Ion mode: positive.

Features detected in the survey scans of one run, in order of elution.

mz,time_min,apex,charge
696.438,4.20,1.5e4,2
593.240,4.20,1.4e4,-
593.095,4.20,1.4e4,-
600.232,4.20,1.4e4,-
688.933,4.20,1.4e4,3
593.655,4.20,1.3e4,-
593.378,4.20,1.3e4,-
823.313,4.20,1.3e4,-
599.525,4.20,1.2e4,-
697.097,4.20,1.2e4,3
587.369,4.20,1.2e4,-
599.668,4.20,1.1e4,-
600.796,4.20,1.1e4,-
594.365,4.20,1.0e4,-
824.304,4.20,1.0e4,-
824.105,4.20,1.0e4,-
823.114,4.20,1.0e4,-
600.374,4.20,1.0e4,-
588.077,4.20,8.9e3,-
823.511,4.20,8.8e3,-
690.264,4.20,8.3e3,3
599.811,4.20,8.2e3,-
600.657,4.20,7.9e3,-
689.433,4.20,6.9e3,-
840.723,4.20,6.8e3,-
814.106,4.20,6.7e3,-
600.519,4.20,6.4e3,-
597.797,4.20,6.4e3,-
833.306,4.20,5.9e3,-
596.950,4.20,5.9e3,-
600.089,4.21,1.5e4,-
696.271,4.21,1.4e4,3
594.086,4.21,1.3e4,-
606.379,4.21,1.2e4,-
599.951,4.21,1.1e4,-
703.776,4.21,1.1e4,-
606.664,4.21,1.1e4,-
599.379,4.21,1.0e4,-
605.668,4.21,1.0e4,-
832.119,4.21,1.0e4,-
704.435,4.21,1.0e4,3
605.959,4.21,9.9e3,-
600.940,4.21,8.6e3,-
239.969,4.21,8.5e3,-
831.916,4.21,8.2e3,-
703.941,4.21,7.8e3,3
832.910,4.21,7.6e3,-
601.084,4.21,7.3e3,-
606.237,4.21,7.2e3,-
607.229,4.21,6.9e3,-
849.530,4.21,5.9e3,-
712.105,4.21,5.2e3,-
698.262,4.21,4.9e3,-
471.183,4.21,2.3e4,1
606.522,4.21,1.4e4,-
612.667,4.21,1.4e4,-
605.816,4.21,1.2e4,-
612.810,4.21,1.1e4,-
612.110,4.21,9.8e3,-
840.924,4.21,8.8e3,-
703.616,4.21,8.2e3,2
606.806,4.21,8.1e3,-
711.940,4.21,8.0e3,-
711.115,4.21,7.8e3,-
607.087,4.21,7.7e3,-
613.377,4.21,7.1e3,-
710.947,4.21,6.9e3,3
613.520,4.21,6.4e3,-
607.373,4.21,6.3e3,-
619.247,4.21,6.2e3,-
613.094,4.21,5.9e3,-
611.815,4.21,5.9e3,-
619.808,4.21,4.9e3,-
726.455,4.21,4.5e3,-
480.216,4.22,1.4e4,-
611.961,4.22,1.1e4,-
618.962,4.22,8.4e3,-
711.771,4.22,8.4e3,-
618.392,4.22,6.4e3,-
612.248,4.22,6.3e3,-
618.815,4.22,5.6e3,-
619.954,4.22,5.3e3,-
850.716,4.22,5.1e3,-
613.658,4.22,4.7e3,-
619.666,4.22,4.7e3,-
859.526,4.22,4.3e3,-
719.442,4.22,4.0e3,-
719.280,4.23,6.7e3,-
625.387,4.23,6.2e3,-
618.537,4.23,5.7e3,-
624.829,4.23,5.2e3,-
625.248,4.23,5.2e3,-
725.791,4.23,5.0e3,-
630.971,4.23,4.5e3,-
624.537,4.23,4.4e3,-
631.538,4.23,4.3e3,-
630.831,4.23,4.2e3,-
631.682,4.23,4.2e3,-
625.815,4.23,4.0e3,-
624.679,4.23,4.8e3,-
631.822,4.23,3.9e3,-
257.979,4.24,4.4e3,-
307.178,4.26,6.6e3,-
307.182,4.26,6.2e3,-
314.135,4.27,5.3e3,1
479.141,4.28,2.4e4,1
247.244,4.28,1.5e4,-
194.156,4.28,5.6e3,-
851.787,4.28,5.2e3,-
290.074,4.29,8.0e3,-
202.215,4.30,9.6e3,-
353.230,4.31,1.4e4,1
239.966,4.31,9.3e3,-
369.193,4.31,6.0e3,-
262.113,4.32,5.6e3,-
257.979,4.32,4.6e3,-
199.183,4.35,1.3e4,1
257.975,4.35,5.0e3,-
262.236,4.36,6.3e3,-
239.969,4.37,9.1e3,-
160.987,4.39,8.4e3,-
245.138,4.40,6.3e3,-
163.074,4.40,3.8e3,-
246.151,4.40,1.3e4,1
245.135,4.40,6.2e3,-
257.979,4.41,4.8e3,-
239.966,4.41,9.2e3,-
272.933,4.46,9.2e3,-
219.896,4.48,4.3e3,-
298.044,4.51,2.9e4,-
273.955,4.51,7.8e3,-
141.957,4.52,5.1e3,-
261.110,4.53,5.1e3,-
257.979,4.55,5.0e3,-
557.218,4.57,6.5e3,1
257.975,4.57,5.2e3,-
219.899,4.58,4.4e3,-
377.225,4.59,5.1e3,-
272.936,4.60,8.7e3,-
287.173,4.60,9.8e3,1
265.190,4.60,4.2e3,-
282.903,4.61,4.0e3,-
367.135,4.63,7.9e3,-
250.177,4.64,1.5e4,-
169.045,4.66,4.9e3,-
279.092,4.67,1.0e4,-
362.195,4.68,5.2e3,-
185.022,4.69,4.3e3,-
271.188,4.70,7.9e3,-
219.899,4.70,4.0e3,-
271.184,4.70,7.3e3,-
782.564,4.71,3.9e3,1
344.211,4.72,4.6e3,1
308.126,4.75,4.4e3,-
90.506,4.75,4.0e3,-
219.896,4.75,4.3e3,-
156.041,4.76,5.3e3,-
165.046,4.77,4.0e3,-
90.526,4.78,4.3e3,-
260.166,4.78,4.0e3,-
290.944,4.78,4.8e3,-
359.290,4.79,7.0e3,1
208.943,4.79,4.6e3,-
257.979,4.80,5.0e3,-
90.507,4.80,3.9e3,-
257.975,4.82,5.0e3,-
353.156,4.83,7.6e3,1
171.992,4.83,3.9e3,-
282.907,4.85,4.3e3,-
130.967,4.86,2.2e4,-
309.132,4.86,1.7e4,1
90.526,4.86,4.3e3,-
232.927,4.86,9.8e3,-
239.966,4.87,1.1e4,1
128.019,4.88,1.4e4,-
285.290,4.89,3.9e3,-
299.183,4.90,3.3e4,1
139.018,4.91,7.0e3,-
219.896,4.92,4.3e3,-
282.903,4.93,4.5e3,-
288.287,4.93,6.0e3,-
231.250,4.93,5.8e3,-
90.526,4.94,4.5e3,-
272.933,4.95,9.4e3,-
357.082,4.97,4.0e3,2
700.129,4.97,4.9e3,1
684.162,4.97,3.9e3,1
614.182,4.98,1.1e4,1
616.426,4.98,7.4e3,-
245.077,4.99,4.3e3,-
385.304,4.99,7.6e3,1
298.045,5.01,3.4e4,-
316.055,5.01,1.3e4,-
318.878,5.01,1.0e4,-
273.955,5.01,9.3e3,-
101.951,5.01,8.3e3,-
151.035,5.01,7.5e3,-
280.095,5.01,6.1e3,-
375.210,5.01,4.4e3,-
255.945,5.02,1.8e4,-
272.257,5.03,6.6e3,-
254.249,5.03,4.5e3,-
215.092,5.04,4.4e3,-
254.246,5.04,4.3e3,-
158.027,5.05,2.0e4,-
239.969,5.06,1.0e4,-
158.961,5.06,9.1e3,-
257.975,5.07,4.7e3,-
219.899,5.07,4.1e3,-
257.979,5.07,4.8e3,-
272.936,5.09,9.0e3,-
288.291,5.10,2.4e4,1
443.233,5.10,6.4e3,1
491.228,5.11,3.1e4,1
215.158,5.11,3.0e4,1
537.205,5.11,1.5e4,1
535.205,5.11,1.3e4,1
318.106,5.11,8.9e3,1
244.264,5.11,5.2e3,1
219.896,5.11,4.2e3,-
257.979,5.14,4.7e3,-
409.255,5.14,4.2e3,-
254.249,5.16,2.5e4,1
126.993,5.16,3.9e3,-
350.987,5.16,4.1e3,-
348.213,5.16,3.9e3,1
257.975,5.17,4.2e3,-
348.990,5.17,3.9e3,-
214.252,5.17,1.5e4,1
239.969,5.17,1.0e4,-
272.933,5.18,9.2e3,-
327.178,5.18,4.0e3,-
256.299,5.20,6.2e3,-
112.978,5.22,9.3e3,-
230.249,5.23,1.9e4,1
228.267,5.23,4.1e3,-
344.280,5.24,8.5e3,1
142.976,5.25,2.7e4,-
169.046,5.25,5.0e3,-
218.151,5.25,4.2e3,-
134.117,5.27,7.7e3,-
239.966,5.28,1.1e4,-
238.216,5.28,5.4e3,-
82.014,5.29,4.1e3,-
282.903,5.29,4.1e3,-
839.462,5.29,4.1e3,-
174.127,5.32,1.8e4,1
123.040,5.33,1.2e4,-
298.274,5.34,2.2e4,1
320.256,5.34,8.3e3,-
209.190,5.34,4.7e3,1
257.979,5.35,4.2e3,-
324.236,5.36,8.9e3,1
257.975,5.38,4.2e3,1
282.907,5.39,4.4e3,-
184.003,5.40,1.1e4,-
453.170,5.41,5.7e3,1
437.193,5.42,1.8e4,1
415.212,5.42,6.0e3,1
126.989,5.44,4.6e3,-
362.173,5.44,4.8e3,-
429.368,5.45,3.6e4,1
268.264,5.45,2.0e4,1
159.077,5.45,5.5e3,-
307.128,5.45,5.1e3,1
459.465,5.45,2.3e4,-
325.138,5.45,6.5e3,-
482.324,5.45,4.0e3,1
288.200,5.47,1.7e4,-
337.234,5.49,4.3e3,1
395.326,5.50,5.5e3,1
293.209,5.50,7.4e3,1
370.295,5.50,4.9e3,-
457.230,5.51,7.9e3,1
88.953,5.51,1.6e4,-
198.940,5.51,1.4e4,-
231.907,5.51,8.2e3,-
192.941,5.51,4.2e3,-
100.112,5.51,4.2e3,-
81.521,5.52,2.1e4,-
167.012,5.52,2.0e4,-
257.979,5.52,4.2e3,-
539.208,5.52,1.2e4,1
110.008,5.52,1.2e4,-
272.200,5.55,1.3e4,1
318.299,5.55,1.1e4,1
256.168,5.55,4.4e3,1
288.200,5.57,1.9e4,1
282.903,5.57,4.3e3,-
272.936,5.58,8.7e3,-
282.907,5.58,4.2e3,-
455.384,5.60,1.3e4,1
440.336,5.60,5.5e3,1
382.317,5.62,9.5e3,1
175.133,5.62,6.5e3,-
468.309,5.63,1.6e4,1
321.130,5.63,7.4e3,1
149.059,5.63,4.5e3,-
319.159,5.64,4.6e3,1
301.147,5.64,4.1e3,-
396.310,5.65,5.3e3,1
350.255,5.68,6.1e3,-
231.907,5.70,5.0e3,-
229.269,5.70,4.2e3,-
228.270,5.71,3.0e4,-
272.933,5.71,8.9e3,-
231.910,5.72,6.1e3,-
149.060,5.74,7.9e3,-
322.270,5.74,2.1e4,1
284.292,5.74,2.1e4,1
252.269,5.74,1.4e4,1
264.268,5.74,1.1e4,-
384.241,5.74,5.7e3,1
306.297,5.74,4.4e3,-
393.261,5.76,1.1e4,1
512.334,5.76,4.3e3,1
416.338,5.78,1.8e4,1
452.277,5.79,1.6e4,1
272.933,5.79,8.0e3,-
374.318,5.80,2.4e4,1
396.299,5.80,6.5e3,1
516.307,5.80,5.9e3,1
266.641,5.81,1.3e4,-
242.285,5.81,1.0e4,-
242.282,5.81,1.1e4,-
398.317,5.82,6.1e3,1
255.193,5.83,2.6e4,-
231.910,5.83,5.4e3,-
277.236,5.84,9.0e3,-
272.936,5.84,8.2e3,-
304.300,5.84,7.4e3,1
432.419,5.85,3.9e3,1
343.245,5.86,2.7e4,1
321.264,5.86,1.6e4,-
511.158,5.86,1.5e4,1
527.131,5.87,9.3e3,1
256.299,5.88,4.3e3,1
478.292,5.88,1.0e4,-
272.933,5.89,8.2e3,-
302.306,5.90,9.4e3,1
415.353,5.90,1.7e4,1
279.647,5.91,1.3e4,2
502.292,5.91,1.3e4,1
542.322,5.91,6.6e3,1
391.243,5.91,5.1e3,-
544.339,5.92,3.1e4,1
239.969,5.93,9.1e3,-
272.936,5.93,7.9e3,-
291.646,5.93,7.6e3,2
296.294,5.93,4.8e3,1
605.551,5.94,6.1e3,-
442.354,5.95,1.5e4,1
482.324,5.96,2.3e4,1
301.217,5.96,5.3e3,-
526.291,5.97,1.9e4,1
570.284,5.97,5.0e3,1
603.293,5.98,1.2e4,-
643.279,5.98,5.1e3,1
659.247,5.98,6.9e3,1
302.217,5.98,4.4e3,1
398.326,5.99,3.7e4,1
568.339,5.99,2.1e4,1
546.282,5.99,1.2e4,1
303.647,5.99,4.5e3,2
516.241,5.99,1.2e4,1
479.186,5.99,8.8e3,1
337.273,5.99,8.5e3,1
460.282,5.99,7.1e3,1
361.273,5.99,5.8e3,1
473.196,6.00,1.4e4,1
500.272,6.00,1.3e4,1
258.623,6.00,1.2e4,-
497.199,6.00,7.2e3,1
524.272,6.00,7.1e3,-
540.238,6.00,5.9e3,-
541.239,6.01,2.8e4,-
298.045,6.01,2.7e4,-
362.890,6.01,2.7e4,-
88.953,6.01,1.6e4,-
318.877,6.01,1.1e4,-
229.143,6.01,3.9e3,-
604.292,6.02,3.4e4,1
459.355,6.02,2.1e4,1
321.624,6.02,1.7e4,2
457.399,6.02,1.5e4,1
628.292,6.02,1.3e4,1
271.660,6.02,1.1e4,2
621.282,6.02,9.6e3,1
544.576,6.02,7.3e3,-
520.752,6.02,6.7e3,-
558.293,6.02,6.3e3,1
333.622,6.02,6.2e3,2
539.313,6.02,6.1e3,2
483.246,6.02,5.7e3,-
551.312,6.02,5.5e3,2
313.634,6.02,5.5e3,2
588.314,6.02,4.5e3,1
283.657,6.02,4.4e3,2
627.295,6.02,4.0e3,-
645.282,6.02,3.9e3,1
